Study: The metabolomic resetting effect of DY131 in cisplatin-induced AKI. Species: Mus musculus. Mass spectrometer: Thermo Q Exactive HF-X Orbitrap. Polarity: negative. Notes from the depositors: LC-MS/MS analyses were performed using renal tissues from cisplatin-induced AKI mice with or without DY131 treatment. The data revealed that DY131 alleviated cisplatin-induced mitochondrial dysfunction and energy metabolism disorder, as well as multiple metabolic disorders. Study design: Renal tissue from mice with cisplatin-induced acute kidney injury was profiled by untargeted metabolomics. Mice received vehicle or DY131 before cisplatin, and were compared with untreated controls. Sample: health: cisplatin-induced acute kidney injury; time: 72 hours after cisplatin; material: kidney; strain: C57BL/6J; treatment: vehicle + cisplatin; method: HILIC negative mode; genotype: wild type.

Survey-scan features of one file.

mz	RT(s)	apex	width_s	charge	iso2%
145.007	292	4.6e4	7	-	-
233.154	292	2.4e4	28	-	-
172.060	293	9.8e4	9	-	-
316.116	293	4.2e4	6	-	-
126.019	294	6.9e4	16	-	-
267.073	294	5.8e4	5	-	-
78.958	294	5.0e4	5	-	-
105.978	294	4.1e4	13	-	-
156.065	294	3.2e4	22	-	-
137.023	295	4.7e4	48	-	-
150.055	295	4.3e4	18	-	-
214.832	295	3.6e4	11	-	-
327.181	295	3.5e4	13	-	-
103.955	295	3.0e4	13	-	-
162.055	295	2.5e4	7	-	-
304.097	296	1.4e5	5	-	-
230.102	296	9.6e4	10	-	-
253.217	296	4.6e4	57	-	-
125.899	298	1.6e5	22	-	-
139.025	298	8.9e4	7	-	-
316.062	298	3.6e4	5	-	-
134.864	298	3.0e4	17	-	-
199.169	298	2.4e4	12	-	-
341.083	299	2.6e5	10	1	-
288.076	299	1.2e5	6	-	-
314.064	299	8.8e4	10	-	-
74.024	299	5.6e4	11	-	-
206.154	299	5.0e4	63	-	-
226.996	299	3.5e4	15	-	-
250.145	299	2.5e4	19	-	-
227.201	299	2.3e4	8	-	-
295.227	299	2.2e4	14	-	-
132.867	300	4.9e4	20	-	-
103.980	300	2.4e4	7	-	-
197.042	301	2.6e4	16	-	-
181.047	302	1.9e5	5	-	-
244.043	302	5.4e4	4	-	-
402.089	302	3.5e4	12	-	-
297.243	302	3.2e4	18	-	-
122.023	303	9.2e4	71	-	-
143.070	303	5.9e4	60	-	-
235.973	303	3.6e4	34	-	-
86.023	303	2.3e4	10	-	-
174.076	304	1.4e5	6	-	-
126.030	304	5.5e4	11	-	-
340.125	304	3.7e4	8	-	-
214.002	304	3.3e4	6	-	-
159.048	304	2.6e4	13	-	-
343.100	304	1.5e4	7	-	-
169.086	304	1.5e4	17	-	-
142.050	304	2.6e5	7	-	-
218.006	304	1.3e5	19	1	-
299.073	304	1.2e5	8	-	-
223.057	304	9.1e4	5	-	-
321.130	304	3.8e4	3	-	-
318.050	304	3.5e4	5	-	-
245.038	304	2.3e4	7	-	-
236.971	304	2.2e4	20	-	-
136.862	304	1.5e4	10	-	-
114.018	305	6.7e4	31	-	-
209.045	305	1.1e4	7	-	-
241.217	306	1.9e4	13	-	-
174.991	307	9.0e4	26	-	-
202.025	307	6.4e4	41	-	-
272.062	307	6.0e4	5	-	-
234.975	307	4.9e4	20	-	-
185.081	307	2.7e4	11	-	-
106.040	307	2.4e4	8	-	-
146.965	308	2.0e5	16	-	-
139.025	308	8.5e4	6	-	-
254.015	308	6.8e4	16	-	-
154.036	308	3.6e4	14	-	-
245.043	308	3.1e4	14	-	-
102.018	309	1.6e5	8	-	-
306.033	309	5.5e4	7	-	-
150.038	309	5.1e4	6	-	-
135.044	309	4.0e4	7	-	-
244.067	310	8.3e4	4	-	-
284.267	310	2.0e4	8	-	-
369.120	311	4.9e4	4	-	-
137.035	312	5.0e4	5	-	-
299.005	312	4.9e4	4	-	-
220.995	312	4.7e4	20	-	-
245.992	312	4.2e4	7	-	-
212.067	312	3.2e4	6	-	-
88.003	313	1.8e5	16	-	-
203.022	313	8.8e4	23	-	-
328.106	313	7.5e4	6	-	-
230.102	313	5.3e4	4	-	-
302.073	313	4.5e4	4	-	-
167.012	313	4.4e4	6	-	-
324.093	313	2.6e4	4	-	-
205.866	313	2.3e4	5	-	-
144.029	314	2.4e5	7	-	-
365.085	314	2.1e5	5	-	-
122.975	314	1.3e5	21	-	-
240.080	314	1.0e5	3	-	-
263.077	314	6.8e4	5	-	-
415.146	315	1.1e5	4	-	-
308.044	315	4.6e4	6	-	-
100.003	315	4.4e4	45	-	-
346.989	317	1.2e5	5	-	-
96.008	317	6.6e4	5	-	-
624.066	317	2.8e5	4	-	-
81.952	317	1.9e5	4	-	-
106.980	317	1.5e5	5	-	-
127.014	317	9.9e4	34	-	-
206.010	317	9.3e4	6	-	-
169.061	317	8.2e4	8	-	-
281.996	318	2.2e5	6	-	-
279.232	318	2.0e5	204	-	-
281.248	318	1.8e5	197	-	-
94.979	318	9.3e4	17	-	-
152.995	318	7.7e4	12	-	-
411.984	319	1.8e5	7	-	-
188.055	319	7.7e4	15	-	-
271.004	320	2.7e5	9	-	-
120.037	320	1.2e5	73	-	-
145.049	320	3.6e4	13	-	-
260.023	321	2.1e5	5	-	-
364.091	321	5.9e4	7	-	-
275.032	322	2.1e5	4	-	-
75.007	322	1.6e5	41	-	-
85.028	323	2.3e5	14	-	-
286.023	323	1.4e5	5	-	-
192.032	323	1.1e5	6	-	-
105.018	323	1.0e5	20	-	-
203.022	323	6.5e4	10	-	-
282.252	323	5.5e4	11	-	-
94.029	323	4.3e4	15	-	-
143.034	324	2.9e5	15	-	-
149.044	324	2.2e5	5	-	-
366.109	324	1.7e5	8	-	-
71.013	324	1.5e5	7	-	-
131.034	324	1.4e5	17	-	-
234.975	324	4.3e4	12	-	-
73.028	324	4.1e4	15	-	-
204.087	325	2.4e5	5	-	-
360.129	325	1.0e5	4	-	-
196.001	325	8.3e4	12	-	-
198.074	325	3.7e4	4	-	-
125.899	326	1.2e5	13	-	-
302.072	326	6.6e4	6	-	-
163.024	326	4.5e4	6	-	-
338.055	326	3.4e4	4	-	-
140.034	326	2.9e4	8	-	-
190.036	326	2.5e4	7	-	-
197.092	326	2.3e4	7	-	-
229.082	327	1.1e5	13	-	-
102.018	327	6.9e4	10	-	-
254.015	327	5.9e4	5	-	-
177.039	327	5.4e4	14	-	-
208.984	327	5.2e4	6	-	-
341.083	327	4.8e4	7	-	-
127.896	327	4.2e4	7	-	-
187.097	327	4.0e4	10	-	-
259.012	327	3.6e4	7	-	-
159.029	327	3.6e4	5	-	-
253.217	327	3.2e4	9	-	-
132.867	327	2.9e4	6	-	-
288.061	327	2.6e4	5	-	-
74.024	327	1.6e4	5	-	-
100.003	328	4.2e4	12	-	-
162.055	328	1.8e4	5	-	-
226.996	329	2.2e4	4	-	-
146.045	329	2.5e5	4	-	-
146.965	329	2.4e5	6	-	-
117.018	330	2.3e5	6	-	-
199.968	330	5.5e4	5	-	-
206.154	330	3.5e4	7	-	-
297.243	330	3.0e4	7	-	-
125.034	330	2.8e4	6	-	-
359.050	330	2.2e4	5	-	-
250.144	330	2.0e4	5	-	-
167.012	331	5.8e4	9	-	-
168.102	331	1.7e4	6	-	-
150.041	332	1.2e5	11	-	-
225.168	332	6.6e4	5	-	-
227.103	332	3.8e4	4	-	-
238.083	332	3.0e4	5	-	-
214.048	333	1.2e5	6	-	-
204.936	333	1.0e5	7	-	-
109.051	333	8.8e4	5	-	-
126.030	334	7.5e4	39	-	-
157.534	335	1.4e5	7	-	-
392.879	335	1.1e5	9	-	-
85.003	335	9.8e4	69	-	-
314.980	335	7.5e4	9	-	-
588.833	336	2.3e5	6	-	-
844.825	336	2.0e5	4	-	-
156.450	336	1.8e5	7	-	-
143.969	336	1.7e5	5	-	-
884.762	336	1.6e5	4	-	-
132.945	336	1.2e5	6	-	-
590.830	336	1.2e5	4	-	-
490.856	336	9.4e4	9	-	-
882.763	337	2.6e5	5	-	-
688.808	337	2.2e5	5	-	-
786.787	337	1.6e5	4	-	-
980.739	337	1.6e5	5	-	-
604.865	337	1.5e5	4	-	-
238.993	337	5.8e4	6	-	-
312.932	338	1.3e5	7	-	-
178.050	338	7.9e4	12	-	-
294.902	339	1.2e5	7	-	-
218.006	339	4.9e4	29	-	-
109.051	339	1.4e5	4	-	-
179.037	339	8.8e4	5	-	-
112.998	339	8.3e4	26	-	-
147.945	339	8.0e4	7	-	-
226.119	339	7.9e4	4	-	-
146.024	339	4.8e4	30	-	-
102.018	340	4.9e4	5	-	-
206.154	340	4.1e4	30	-	-
140.034	340	3.3e4	12	-	-
175.984	341	1.2e5	10	-	-
105.018	341	5.5e4	29	-	-
167.012	341	4.5e4	9	-	-
199.968	341	4.3e4	16	-	-
149.044	341	2.5e4	6	-	-
79.956	341	2.3e4	28	-	-
146.907	341	2.1e4	6	-	-
173.056	342	2.0e5	3	-	-
125.899	342	9.3e4	28	-	-
242.043	342	5.9e4	5	-	-
253.092	342	5.5e4	4	-	-
306.155	342	5.4e4	4	-	-
125.034	342	4.5e4	6	-	-
185.118	342	2.6e4	6	-	-
202.025	342	2.6e4	5	-	-
234.975	342	2.4e4	26	-	-
215.067	342	2.3e4	6	-	-
448.847	342	1.7e4	8	-	-
172.097	342	1.6e4	8	-	-
123.901	343	2.6e5	28	-	-
116.933	343	1.7e5	28	-	-
199.097	343	9.3e4	5	-	-
189.087	343	3.9e4	4	-	-
96.008	343	3.6e4	29	-	-
182.031	343	2.8e4	27	-	-
252.892	343	2.3e4	9	-	-
350.869	343	2.3e4	7	-	-
196.994	343	2.0e4	8	-	-
212.092	343	1.6e4	25	-	-
165.040	344	1.1e5	10	-	-
162.939	345	6.4e4	13	-	-
334.837	346	1.9e4	7	-	-
164.034	346	1.8e4	5	-	-
133.013	347	5.2e4	27	-	-
172.957	347	4.7e4	4	-	-
203.022	347	3.6e4	22	-	-
147.029	347	3.1e4	8	-	-
236.860	347	2.7e4	10	-	-
92.024	347	2.4e4	26	-	-
183.973	347	1.8e4	9	-	-
174.991	348	6.2e4	29	-	-
156.000	348	2.0e4	7	-	-
306.171	348	1.7e4	8	-	-
310.174	348	1.1e4	8	-	-
179.055	349	2.8e5	8	-	-
284.267	349	2.0e4	5	-	-
235.981	349	1.9e4	8	-	-
241.217	349	1.6e4	15	-	-
323.074	349	1.3e4	4	-	-
248.973	349	1.3e4	20	-	-
125.017	350	1.3e5	4	-	-
325.184	350	1.5e4	13	-	-
104.042	350	1.4e4	7	-	-
176.034	351	5.9e4	18	-	-
376.906	351	1.1e4	9	-	-
167.020	352	1.7e5	5	-	-
169.086	352	5.5e4	6	-	-
255.110	352	4.7e4	5	-	-
418.067	352	2.2e4	5	-	-
293.175	352	1.9e4	13	-	-
186.113	352	1.1e4	10	-	-
334.895	352	9.3e3	6	-	-
99.007	353	2.9e5	5	-	-
419.064	353	9.0e4	6	1	-
144.065	353	7.5e4	8	-	-
235.181	353	1.6e4	21	-	-
299.005	353	1.3e4	14	-	-
183.102	353	1.3e4	16	-	-
277.217	353	1.0e4	13	-	-
196.001	354	3.8e4	10	-	-
180.066	354	1.2e4	11	-	-
100.003	355	2.7e4	25	-	-
241.011	355	2.6e4	5	-	-
272.161	355	1.7e4	11	-	-
106.040	355	1.4e4	16	-	-
149.044	355	1.9e5	4	-	-
217.107	355	1.6e5	8	-	-
184.097	355	2.9e4	5	-	-
219.007	355	1.2e4	16	-	-
205.082	356	4.9e4	4	-	-
205.866	356	1.0e4	17	-	-
256.118	357	1.6e4	6	-	-
209.045	358	3.0e4	6	-	-
207.050	358	2.2e4	17	-	-
278.929	358	1.8e4	14	-	-
428.071	358	1.3e4	8	-	-
163.024	359	1.5e5	10	-	-
230.102	359	1.2e5	4	-	-
145.061	359	5.6e4	6	-	-
241.119	359	4.9e4	5	-	-
78.958	359	3.1e4	5	-	-
335.039	359	2.5e4	8	-	-
264.040	359	1.5e4	6	-	-
236.105	359	9.8e3	8	-	-
215.092	360	1.3e5	4	-	-
199.035	360	1.1e5	4	-	-
143.070	360	4.9e4	23	-	-
311.169	360	2.3e4	27	-	-
237.061	360	1.8e4	6	-	-
240.098	360	1.3e4	7	-	-
129.018	361	8.0e4	7	-	-
359.098	361	8.0e4	4	-	-
229.107	361	4.9e4	4	-	-
252.018	361	2.2e4	5	-	-
227.201	361	2.1e4	19	-	-
168.102	361	1.6e4	27	-	-
186.112	361	1.2e4	7	-	-
139.025	362	1.8e4	9	-	-
212.834	362	1.1e4	17	-	-
181.013	364	1.2e5	6	-	-
216.050	364	3.6e4	5	-	-
308.187	364	9.5e3	6	-	-
204.051	364	9.3e3	10	-	-
310.174	364	8.2e3	9	-	-
242.103	365	6.2e4	5	-	-
185.081	365	2.4e4	4	-	-
303.232	365	2.2e4	10	-	-
429.125	366	1.8e5	6	-	-
124.039	366	6.9e4	14	-	-
254.014	366	5.2e4	4	-	-
169.086	366	3.7e4	6	-	-
94.029	366	3.6e4	29	-	-
295.227	366	2.5e4	5	-	-
160.039	366	2.1e4	20	-	-
188.001	367	7.4e4	3	-	-
173.985	367	4.7e4	6	-	-
166.983	367	3.7e4	9	-	-
308.044	367	2.5e4	4	-	-
309.170	368	6.5e4	6	-	-
252.046	370	2.8e5	5	-	-
140.556	370	2.5e5	7	-	-
157.122	370	7.9e4	22	-	-
614.985	371	1.0e5	4	-	-
112.998	371	9.8e4	31	-	-
299.005	371	6.7e4	7	-	-
328.984	372	2.6e5	4	-	-
246.981	372	2.6e5	5	-	-
302.122	372	1.8e5	4	-	-
113.023	372	1.1e5	16	-	-
114.055	374	8.1e4	25	-	-
165.040	375	2.1e5	5	-	-
123.901	375	1.9e5	68	-	-
259.130	375	1.8e5	4	-	-
203.028	376	1.9e5	12	-	-
248.059	376	1.9e5	3	-	-
171.102	376	1.0e5	30	-	-
116.933	378	1.3e5	8	-	-
159.065	378	4.4e4	4	-	-
249.055	378	2.9e4	7	-	-
284.267	378	2.3e4	14	-	-
100.003	379	3.2e4	29	-	-
221.066	379	3.1e4	16	-	-
102.055	380	4.8e4	8	-	-
286.060	380	3.7e4	4	-	-
158.081	380	2.3e4	7	-	-
421.065	380	1.8e4	4	-	-
242.079	381	4.3e4	4	-	-
146.023	381	3.5e4	10	-	-
183.077	381	2.7e4	4	-	-
159.029	382	2.2e5	4	-	-
174.991	382	5.3e4	15	-	-
218.006	382	2.8e4	12	-	-
166.983	382	2.4e4	6	-	-
431.071	382	1.7e4	9	-	-
269.212	383	1.3e4	6	-	-
290.019	383	1.3e5	4	-	-
265.083	383	1.3e5	4	-	-
71.013	383	8.1e4	6	-	-
320.037	383	6.2e4	13	-	-
108.044	383	1.3e4	7	-	-
135.029	384	2.0e5	8	-	-
230.066	384	1.0e5	7	-	-
193.035	384	8.5e4	7	-	-
150.041	384	5.5e4	14	-	-
294.029	384	4.6e4	18	-	-
133.013	384	4.5e4	21	-	-
232.013	384	4.5e4	5	-	-
235.953	384	4.3e4	10	-	-
145.049	384	3.8e4	13	-	-
212.092	384	3.6e4	11	-	-
191.019	384	3.5e4	20	-	-
254.015	384	3.1e4	13	-	-
170.012	384	2.4e4	4	-	-
123.055	384	2.3e4	15	-	-
302.072	384	2.3e4	5	-	-
